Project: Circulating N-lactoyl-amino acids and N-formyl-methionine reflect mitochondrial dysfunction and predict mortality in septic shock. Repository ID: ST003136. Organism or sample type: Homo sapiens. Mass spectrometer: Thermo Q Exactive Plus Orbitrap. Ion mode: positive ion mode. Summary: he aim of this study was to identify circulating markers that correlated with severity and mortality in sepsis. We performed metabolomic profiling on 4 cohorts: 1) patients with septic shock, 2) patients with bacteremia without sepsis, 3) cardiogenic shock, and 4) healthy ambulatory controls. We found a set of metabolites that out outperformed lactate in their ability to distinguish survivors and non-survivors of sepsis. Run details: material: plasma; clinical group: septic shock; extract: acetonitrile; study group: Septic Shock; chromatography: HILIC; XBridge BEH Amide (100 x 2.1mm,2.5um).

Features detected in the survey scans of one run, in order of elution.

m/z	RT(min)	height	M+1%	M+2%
226.999	6.20	3.2e5	-	-
268.949	6.20	3.2e5	-	-
974.923	6.20	2.3e5	-	-
812.897	6.20	1.6e5	-	-
123.003	6.20	1.4e5	-	-
498.468	6.22	1.1e6	32	-
849.939	6.22	8.9e5	-	-
861.920	6.22	7.0e5	19	-
896.001	6.22	6.7e5	-	-
187.008	6.22	5.4e5	-	-
646.912	6.22	4.9e5	-	-
638.011	6.22	4.2e5	50	-
984.925	6.22	4.2e5	-	-
810.916	6.22	4.0e5	-	-
684.924	6.22	3.8e5	-	-
850.441	6.22	3.4e5	-	-
891.443	6.22	3.4e5	-	-
657.414	6.22	2.7e5	-	-
706.933	6.22	2.3e5	-	-
628.958	6.22	2.0e5	-	-
878.961	6.24	1.2e6	-	-
621.473	6.24	1.2e6	-	-
650.493	6.24	1.1e6	-	-
832.899	6.24	1.1e6	-	-
703.475	6.24	1.0e6	-	-
660.963	6.24	1.0e6	-	-
972.944	6.24	9.9e5	22	-
907.982	6.24	9.5e5	55	-
704.952	6.24	9.4e5	16	-
919.963	6.24	8.7e5	60	-
802.017	6.24	8.5e5	-	-
855.000	6.24	8.3e5	-	-
744.477	6.24	8.2e5	58	-
270.977	6.24	8.1e5	-	-
738.916	6.24	7.8e5	-	-
785.479	6.24	7.3e5	-	-
633.454	6.24	7.2e5	41	-
931.942	6.24	7.1e5	-	-
720.014	6.24	6.5e5	-	-
742.967	6.24	6.4e5	-	-
826.480	6.24	6.3e5	-	-
773.499	6.24	6.1e5	-	-
879.462	6.24	6.0e5	-	-
763.020	6.24	6.0e5	-	-
960.964	6.24	5.7e5	-	-
838.462	6.24	5.6e5	53	-
78.107	6.24	5.4e5	-	-
845.024	6.24	5.0e5	-	-
867.481	6.24	4.9e5	-	-
727.437	6.24	4.7e5	-	-
686.435	6.24	4.6e5	-	-
937.002	6.24	4.5e5	-	-
84.556	6.24	4.2e5	-	-
251.983	6.24	4.1e5	-	-
809.440	6.24	4.0e5	127	-
624.929	6.24	3.9e5	-	-
884.020	6.24	3.8e5	71	-
814.499	6.24	3.7e5	-	-
486.488	6.24	3.6e5	-	-
87.218	6.24	3.5e5	-	-
932.444	6.24	3.5e5	-	-
128.960	6.24	3.3e5	-	-
524.952	6.24	3.1e5	-	-
989.984	6.24	3.1e5	80	-
187.009	6.24	3.0e5	-	-
766.927	6.24	2.9e5	-	-
824.969	6.24	2.7e5	-	-
308.990	6.24	2.5e5	-	-
360.946	6.24	2.4e5	-	-
87.749	6.24	2.3e5	-	-
694.986	6.24	2.3e5	-	-
572.962	6.24	1.9e5	-	-
745.623	6.24	1.8e5	-	-
71.657	6.24	1.8e5	-	-
108.249	6.24	1.8e5	-	-
449.982	6.24	1.5e5	-	-
691.495	6.25	1.1e6	-	-
674.455	6.25	1.0e6	-	-
750.896	6.25	8.7e5	18	-
551.450	6.25	8.4e5	-	-
510.449	6.25	8.1e5	-	-
592.451	6.25	7.9e5	38	-
756.458	6.25	7.8e5	-	-
786.953	6.25	7.3e5	25	-
518.965	6.25	6.6e5	-	-
602.922	6.25	6.2e5	-	-
914.902	6.25	5.3e5	-	-
768.438	6.25	5.3e5	-	-
439.925	6.25	4.0e5	-	-
944.423	6.25	3.8e5	-	-
896.502	6.25	3.5e5	-	-
803.878	6.25	3.3e5	-	-
821.420	6.25	2.9e5	76	-
481.428	6.25	2.8e5	-	-
973.446	6.25	2.8e5	79	-
434.984	6.25	2.8e5	-	-
868.956	6.25	2.7e5	-	-
442.950	6.25	2.6e5	-	-
554.941	6.25	2.5e5	-	-
546.954	6.25	2.5e5	-	-
770.961	6.25	2.3e5	-	-
169.980	6.25	2.2e5	-	-
616.977	6.25	1.9e5	-	-
367.979	6.25	1.7e5	-	-
80.769	6.25	1.4e5	-	-
128.958	6.27	7.7e5	-	-
212.972	6.27	3.7e5	-	-
356.913	6.29	6.5e5	-	-
627.021	6.29	6.1e5	-	-
422.884	6.29	5.8e5	-	-
285.055	6.29	5.8e5	-	-
340.882	6.29	4.6e5	-	-
400.903	6.29	3.6e5	-	-
244.079	6.31	1.2e6	-	-
545.018	6.31	1.1e6	-	-
486.977	6.31	1.0e6	22	-
441.034	6.31	8.3e5	25	-
140.068	6.31	6.0e5	-	-
568.980	6.31	5.5e5	-	-
561.076	6.31	4.4e5	-	-
318.900	6.31	3.3e5	-	-
592.940	6.31	3.0e5	-	-
219.026	6.31	2.6e5	-	-
570.959	6.31	2.4e5	-	-
548.977	6.31	2.2e5	-	-
136.048	6.31	2.2e5	-	-
546.997	6.31	2.1e5	-	-
370.999	6.31	1.3e5	-	-
673.090	6.33	1.2e6	44	35
695.072	6.33	8.7e5	48	32
443.013	6.33	7.8e5	30	-
717.054	6.33	5.5e5	57	48
539.094	6.33	4.9e5	35	-
739.036	6.33	3.9e5	60	-
375.005	6.33	2.9e5	-	-
367.991	6.33	1.2e5	-	-
780.030	6.33	8.2e4	-	-
86.096	6.35	5.8e5	-	-
198.085	6.35	5.5e5	-	-
155.043	6.35	3.8e5	-	-
165.051	6.35	3.3e5	-	-
353.023	6.35	3.3e5	-	-
288.119	6.35	3.0e5	-	-
159.113	6.35	2.8e5	-	-
222.079	6.35	1.7e5	-	-
219.047	6.35	1.5e5	-	-
152.032	6.35	1.4e5	-	-
262.081	6.35	1.3e5	-	-
109.060	6.35	1.3e5	-	-
162.076	6.35	1.2e5	-	-
285.069	6.35	1.2e5	-	-
78.765	6.35	1.1e5	-	-
263.055	6.35	1.0e5	-	-
260.074	6.35	9.5e4	-	-
824.018	6.35	8.1e4	-	-
289.071	6.35	7.8e4	-	-
167.048	6.35	6.9e4	-	-
259.060	6.35	6.4e4	-	-
142.035	6.35	5.8e4	-	-
381.079	6.37	8.7e5	13	7
376.142	6.37	6.4e5	-	-
176.103	6.37	3.0e5	-	-
346.009	6.37	2.7e5	-	-
217.155	6.37	2.0e5	-	-
146.117	6.37	1.6e5	-	-
81.045	6.37	1.2e5	-	-
185.032	6.37	1.1e5	-	-
379.149	6.37	1.0e5	-	-
205.068	6.37	9.3e4	-	-
128.071	6.37	8.5e4	-	-
271.090	6.37	7.7e4	-	-
109.076	6.37	6.7e4	-	-
318.129	6.39	2.4e5	-	-
263.124	6.39	1.8e5	-	-
236.149	6.39	1.2e5	-	-
229.154	6.39	8.9e4	-	-
324.149	6.39	8.8e4	-	-
162.112	6.41	4.8e5	8	-
157.074	6.41	1.8e5	-	-
359.124	6.41	1.5e5	19	-
95.060	6.41	1.5e5	-	-
264.090	6.41	1.4e5	-	-
180.897	6.41	1.3e5	-	-
158.916	6.41	9.9e4	-	-
311.160	6.41	6.6e4	-	-
70.065	6.41	6.4e4	-	-
129.139	6.41	6.3e4	-	-
257.074	6.43	4.9e5	10	-
194.033	6.43	3.3e5	-	-
257.062	6.43	2.0e5	-	-
84.081	6.43	1.8e5	-	-
279.056	6.43	1.7e5	-	-
205.082	6.43	1.6e5	-	-
153.158	6.43	1.0e5	-	-
246.079	6.43	1.0e5	-	-
76.076	6.43	9.9e4	-	-
430.161	6.43	9.4e4	-	-
349.171	6.43	8.9e4	-	-
93.045	6.43	7.6e4	-	-
232.129	6.43	7.2e4	-	-
279.044	6.43	6.9e4	-	-
82.052	6.43	6.0e4	-	-
111.055	6.45	3.1e5	-	-
108.056	6.45	1.3e5	-	-
301.038	6.45	1.1e5	-	-
349.110	6.45	9.2e4	-	-
245.113	6.45	6.9e4	-	-
323.020	6.45	6.7e4	-	-
360.150	6.47	4.0e5	12	-
242.113	6.47	2.5e5	10	-
125.071	6.47	1.6e5	-	-
191.066	6.47	1.4e5	-	-
337.153	6.47	1.2e5	-	-
250.892	6.47	1.1e5	-	-
399.127	6.47	9.8e4	-	-
288.004	6.47	8.5e4	-	-
184.920	6.47	7.8e4	-	-
204.123	6.47	6.8e4	-	-
372.190	6.49	1.2e6	-	-
114.066	6.49	6.3e5	-	-
135.096	6.49	2.4e5	-	-
371.186	6.49	1.4e5	-	-
188.176	6.49	1.4e5	-	-
342.016	6.49	6.6e4	-	-
122.081	6.51	5.6e5	-	-
157.061	6.51	4.9e5	-	-
346.020	6.51	4.0e5	11	-
365.203	6.51	3.8e5	17	-
124.087	6.51	3.7e5	-	-
204.913	6.51	3.0e5	-	-
320.034	6.51	2.5e5	-	-
371.223	6.51	1.7e5	-	-
286.916	6.51	1.6e5	-	-
145.097	6.51	1.4e5	-	-
409.164	6.51	1.4e5	-	-
270.885	6.51	1.3e5	-	-
156.071	6.51	1.0e5	-	-
478.980	6.51	8.5e4	-	-
310.877	6.51	8.4e4	-	-
368.002	6.51	8.2e4	-	-
352.888	6.51	7.9e4	-	-
298.052	6.53	8.9e5	8	9
286.103	6.53	1.4e5	-	-
298.101	6.53	1.3e5	-	-
497.095	6.53	6.3e4	-	-
191.102	6.55	8.7e5	8	-
132.077	6.55	8.3e5	-	-
84.044	6.55	7.6e5	-	-
160.060	6.55	7.1e5	-	-
382.837	6.55	5.1e5	-	-
284.870	6.55	5.0e5	-	-
241.070	6.55	4.7e5	-	-
205.118	6.55	3.5e5	-	-
74.096	6.55	3.2e5	-	-
183.965	6.55	2.6e5	-	-
148.060	6.55	2.5e5	-	-
404.818	6.55	2.4e5	-	-
502.786	6.55	1.9e5	-	-
171.076	6.55	1.9e5	-	-
274.092	6.55	1.8e5	-	-
137.983	6.55	1.8e5	-	-
435.016	6.55	1.7e5	23	-
292.103	6.55	1.7e5	-	-
247.092	6.55	1.6e5	-	-
90.055	6.55	1.5e5	-	-
217.082	6.55	1.5e5	-	-
158.912	6.55	1.4e5	-	-
364.171	6.55	1.4e5	-	-
264.884	6.55	1.3e5	-	-
456.998	6.55	1.2e5	31	-
120.066	6.55	1.1e5	-	-
524.768	6.55	1.1e5	-	-
144.934	6.55	1.1e5	-	-
176.067	6.55	1.0e5	-	-
240.906	6.55	9.3e4	-	-
309.129	6.55	8.9e4	-	-
285.119	6.55	8.6e4	-	-
166.916	6.55	8.3e4	-	-
454.155	6.55	7.8e4	-	-
214.032	6.55	7.6e4	-	-
106.050	6.55	7.4e4	-	-
656.201	6.55	7.1e4	-	-
257.932	6.55	7.0e4	-	-
192.050	6.55	6.4e4	-	-
213.087	6.55	6.1e4	-	-
238.092	6.55	6.0e4	-	-
231.098	6.57	2.7e5	-	-
278.862	6.57	2.0e5	-	-
70.065	6.57	2.0e5	-	-
100.112	6.57	1.8e5	-	-
86.060	6.57	1.6e5	-	-
133.061	6.57	1.6e5	-	-
230.116	6.57	1.3e5	-	-
426.801	6.57	1.1e5	-	-
398.811	6.57	1.1e5	-	-
481.132	6.57	1.0e5	-	-
300.844	6.57	8.5e4	-	-
413.034	6.57	8.4e4	-	-
115.050	6.57	6.2e4	-	-
246.923	6.59	3.3e5	-	-
306.852	6.59	2.8e5	-	-
75.055	6.59	2.6e5	-	-
180.894	6.59	2.3e5	-	-
244.129	6.59	1.7e5	-	-
388.854	6.59	6.2e4	-	-
178.059	6.62	8.9e5	-	-
234.918	6.62	1.9e5	-	-
136.062	6.62	9.1e4	-	-
116.107	6.62	6.6e4	-	-
365.173	6.64	3.3e5	-	-
143.081	6.64	2.9e5	-	-
286.140	6.64	2.7e5	-	-
407.214	6.64	2.0e5	-	-
180.088	6.64	2.0e5	-	-
194.117	6.64	1.9e5	-	-
132.102	6.64	1.1e5	-	-
262.103	6.64	6.9e4	-	-
159.076	6.66	9.5e5	-	-
205.082	6.66	2.4e5	-	-
217.082	6.66	2.3e5	-	-
101.071	6.66	2.2e5	-	-
145.097	6.66	2.1e5	-	-
127.050	6.66	2.1e5	-	-
203.102	6.66	1.3e5	-	-
75.947	6.67	3.3e5	-	-
78.768	6.67	2.9e5	-	-
638.100	6.67	2.9e5	-	-
937.206	6.67	2.3e5	-	-
132.061	6.67	2.2e5	-	-
236.089	6.67	2.0e5	-	-
351.150	6.69	1.2e6	-	-
73.398	6.69	2.3e5	-	-
314.891	6.69	2.1e5	-	-
124.037	6.69	1.5e5	-	-
97.076	6.69	1.3e5	-	-
86.060	6.71	1.0e6	-	-
88.039	6.71	9.0e5	-	-
73.273	6.71	8.9e5	-	-
166.026	6.71	7.3e5	-	-
627.127	6.71	5.6e5	-	-
331.547	6.71	5.6e5	-	-
146.044	6.71	5.5e5	-	-
175.031	6.71	5.0e5	-	-
390.082	6.71	3.6e5	-	-
82.759	6.71	3.2e5	-	-
73.524	6.71	2.4e5	-	-
75.945	6.71	1.9e5	-	-
99.092	6.71	1.7e5	-	-
645.117	6.73	9.2e5	24	-
73.452	6.73	8.5e5	-	-
991.118	6.73	8.4e5	31	-
287.054	6.73	7.2e5	-	-
665.074	6.73	6.7e5	-	-
349.054	6.73	6.4e5	-	-
328.081	6.73	4.6e5	-	-
661.582	6.73	4.4e5	-	-
294.115	6.73	4.3e5	-	-
74.060	6.73	4.0e5	-	-
676.046	6.73	2.4e5	-	-
376.063	6.73	2.3e5	-	-
134.045	6.73	2.1e5	-	-
85.076	6.73	2.1e5	-	-
101.047	6.73	1.4e5	-	-
371.075	6.75	1.0e6	-	-
339.035	6.75	4.2e5	-	-
307.113	6.75	3.5e5	-	-
176.055	6.75	2.1e5	-	-
181.028	6.75	1.2e5	-	-
507.054	6.77	3.1e5	-	-
113.071	6.77	1.7e5	-	-
315.095	6.79	8.7e5	-	-
83.060	6.79	3.9e5	-	-
369.001	6.79	2.8e5	-	-
975.153	6.79	1.8e5	-	-
298.052	6.79	1.5e5	-	-
102.091	6.81	9.5e5	-	-
349.017	6.81	4.3e5	14	45
683.064	6.81	3.4e5	-	-
318.088	6.81	3.3e5	-	-
315.050	6.81	3.0e5	-	-
393.057	6.81	2.8e5	-	-
351.159	6.81	1.7e5	-	-
237.097	6.81	1.2e5	-	-
256.300	6.81	1.1e5	-	-
372.100	6.81	1.1e5	-	-
130.069	6.81	8.4e4	-	-
114.066	6.83	5.1e5	-	-
317.056	6.83	3.6e5	-	-
203.139	6.83	3.0e5	-	-
667.099	6.83	2.9e5	31	-
629.152	6.83	2.5e5	21	-
315.110	6.83	2.3e5	-	-
192.032	6.83	1.3e5	-	-
302.020	6.83	1.1e5	-	-
309.093	6.83	1.0e5	-	-
419.177	6.83	9.6e4	-	-
420.163	6.83	9.0e4	-	-
315.268	6.83	8.9e4	-	-
276.119	6.83	7.7e4	-	-
355.010	6.83	7.6e4	-	-
